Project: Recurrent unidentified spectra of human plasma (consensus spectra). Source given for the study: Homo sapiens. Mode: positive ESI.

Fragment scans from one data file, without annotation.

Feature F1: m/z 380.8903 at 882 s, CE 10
(380.8901,100)
(120.0807,4)
(267.1489,2)
(295.1438,1)
(350.2281,1)

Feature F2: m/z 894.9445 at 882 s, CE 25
(894.9437,100)
(559.3079,4)
(615.7927,4)
(311.1337,3)
(616.2941,2)
(382.1710,2)
(886.4365,2)
(885.9381,2)
(86.0946,1)
(254.1483,1)
(72.0789,1)
(193.0801,1)
(201.1217,1)
(283.1386,1)
(226.1533,1)
(367.2326,1)
(851.9313,1)
(306.1643,1)

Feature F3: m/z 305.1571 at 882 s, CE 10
(305.1569,100)
(305.2464,2)

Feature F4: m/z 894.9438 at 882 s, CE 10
(894.9428,100)
(178.2285,1)

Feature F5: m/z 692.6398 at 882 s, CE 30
(217.0820,100)
(189.0872,98)
(156.0770,26)
(154.0501,23)
(171.0766,23)
(288.1191,19)
(86.0968,19)
(201.0872,17)
(126.0552,16)
(60.0448,15)
(316.1140,14)
(173.0922,12)
(102.0553,11)
(110.0716,7)
(274.1035,7)
(201.1234,7)
(218.0858,7)
(369.1770,7)

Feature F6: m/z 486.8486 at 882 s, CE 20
(86.0965,100)
(199.1805,35)
(129.1022,13)
(227.1755,10)
(87.0997,5)
(69.0697,5)
(486.8489,4)
(200.1840,3)
(110.0711,3)
(252.1091,3)
(200.1393,3)
(120.0806,2)
(480.2210,2)
(412.1982,2)

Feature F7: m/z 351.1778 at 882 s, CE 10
(351.1776,100)
(350.1870,1)
(350.8929,1)

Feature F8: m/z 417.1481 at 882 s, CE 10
(417.1477,100)
(376.1428,2)
(394.1538,1)
(218.9700,1)
(377.1401,1)

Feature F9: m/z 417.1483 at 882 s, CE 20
(417.1479,100)
(283.1265,11)
(241.1161,5)
(218.9700,2)
(284.1299,1)
(89.0598,1)
(133.0861,1)
(353.1273,1)
(241.0313,1)
(297.0538,1)
(394.1534,1)
(376.1430,1)

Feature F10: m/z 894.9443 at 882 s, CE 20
(894.9431,100)
(559.3056,1)
(615.7921,1)

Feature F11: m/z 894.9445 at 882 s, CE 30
(311.1346,100)
(72.0804,57)
(86.0961,53)
(283.1398,47)
(254.1496,46)
(382.1718,42)
(70.0648,37)
(193.0815,35)
(155.0811,28)
(226.1546,27)
(201.1231,25)
(894.9440,21)
(367.2335,19)
(559.3086,16)
(439.1934,13)
(339.2388,11)
(112.0865,10)
(115.0862,10)

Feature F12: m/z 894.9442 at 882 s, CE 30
(894.9433,100)
(311.1326,26)
(615.7919,13)
(283.1376,12)
(382.1700,12)
(254.1472,11)
(559.3071,11)
(86.0932,10)
(72.0775,9)
(193.0790,8)
(616.2934,7)
(226.1522,7)
(201.1205,6)
(155.0785,6)
(851.4275,6)
(851.9281,5)
(70.0619,5)
(885.9376,5)
